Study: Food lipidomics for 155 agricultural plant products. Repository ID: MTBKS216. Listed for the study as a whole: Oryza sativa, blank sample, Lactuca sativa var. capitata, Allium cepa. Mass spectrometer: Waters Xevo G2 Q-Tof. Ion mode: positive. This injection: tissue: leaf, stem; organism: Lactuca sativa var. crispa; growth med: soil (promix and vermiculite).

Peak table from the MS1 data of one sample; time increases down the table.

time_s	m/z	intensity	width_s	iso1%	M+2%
599	900.860	4.2e2	2	-	-
599	871.555	1.1e3	2	59	-
599	713.492	6.2e2	3	-	-
600	392.288	5.5e2	2	-	-
600	545.502	4.4e2	2	-	-
600	118.087	4.1e2	2	-	-
600	894.555	3.5e2	2	-	-
600	714.505	1.0e3	3	49	-
600	190.959	7.5e2	4	-	-
600	911.859	7.2e2	2	-	-
600	1544.420	4.3e2	1	-	-
600	151.122	3.4e2	3	-	-
600	885.872	4.6e2	2	-	-
600	111.093	3.4e2	7	-	-
600	847.808	3.3e2	1	-	-
600	1501.408	1.7e3	3	-	-
600	690.707	1.4e3	4	-	-
600	169.130	9.3e2	2	-	-
600	129.098	5.9e2	2	-	-
601	170.129	1.2e3	9	-	-
601	1543.463	6.0e2	2	-	-
601	926.893	4.5e2	2	-	-
601	927.861	6.8e2	2	-	-
601	925.860	4.9e2	3	72	-
601	1541.427	3.8e2	3	-	-
601	137.107	3.1e2	3	-	-
601	910.853	9.3e2	3	-	-
601	691.715	9.2e2	2	-	-
601	169.135	5.6e2	8	-	-
601	1540.462	3.8e2	3	-	-
602	859.829	1.2e3	3	-	-
602	691.514	6.3e2	4	-	-
602	996.880	3.5e2	2	39	-
602	885.843	1.6e3	5	40	-
602	1504.385	6.0e2	3	-	-
602	899.839	4.6e2	2	-	-
602	777.799	3.0e2	1	-	-
602	925.884	4.8e2	3	-	-
602	125.104	2.8e2	2	-	-
603	911.847	7.5e2	2	-	-
603	536.435	5.8e2	3	-	-
603	673.679	4.3e2	1	-	-
603	959.870	4.3e2	2	-	-
603	697.468	3.9e2	2	-	-
603	183.145	3.6e2	3	-	-
603	690.500	1.4e3	9	50	-
603	695.463	6.4e2	1	-	-
603	713.499	4.3e2	4	-	-
603	1503.409	4.2e2	4	-	-
603	872.605	4.2e2	1	-	-
603	716.505	3.8e2	2	-	-
603	1500.434	6.9e2	1	-	-
603	545.510	3.4e2	3	-	-
604	1501.372	6.4e2	2	-	-
604	691.707	5.7e2	2	-	-
604	1150.886	3.1e2	2	-	-
604	912.869	2.9e2	3	-	-
604	782.549	6.0e2	2	-	-
604	409.387	4.7e2	2	-	-
604	758.568	7.9e2	2	25	-
604	872.566	6.3e2	2	-	-
604	756.560	4.9e2	2	-	-
604	777.814	3.5e2	2	-	-
604	1000.912	2.8e2	3	-	-
604	149.931	9.1e2	3	-	-
604	445.367	4.1e2	3	-	-
604	887.846	3.3e2	3	-	-
605	1058.999	1.6e3	4	-	-
605	1500.398	7.8e2	2	-	-
605	1501.440	5.3e2	1	-	-
605	1026.930	4.7e2	5	56	-
605	151.123	4.6e2	2	-	-
605	1149.880	4.1e2	3	-	-
605	1150.847	3.0e2	1	-	-
605	871.594	5.4e2	3	-	-
605	893.540	6.1e2	2	-	-
605	1010.921	4.1e2	4	-	-
605	118.087	3.7e2	4	-	-
605	575.504	2.8e2	4	-	-
605	188.958	1.2e3	9	-	-
605	858.837	5.7e2	2	-	-
605	190.959	5.5e2	3	-	-
605	697.474	3.3e2	1	-	-
605	1504.410	3.1e2	1	-	-
606	147.933	1.1e3	7	-	-
606	129.102	7.2e2	1	-	-
606	1025.923	5.7e2	4	-	-
606	713.485	5.6e2	4	-	-
606	125.108	4.4e2	5	-	-
606	716.529	3.8e2	4	-	-
606	987.890	3.4e2	2	-	-
606	429.370	3.0e2	4	-	-
606	986.920	1.0e3	3	-	-
606	536.430	5.8e2	3	-	-
606	1502.417	4.5e2	3	-	-
607	1059.012	1.1e3	3	-	-
607	716.500	5.0e2	3	-	-
607	128.106	3.4e2	1	-	-
607	1060.004	1.6e3	7	-	-
607	167.035	4.9e2	5	-	-
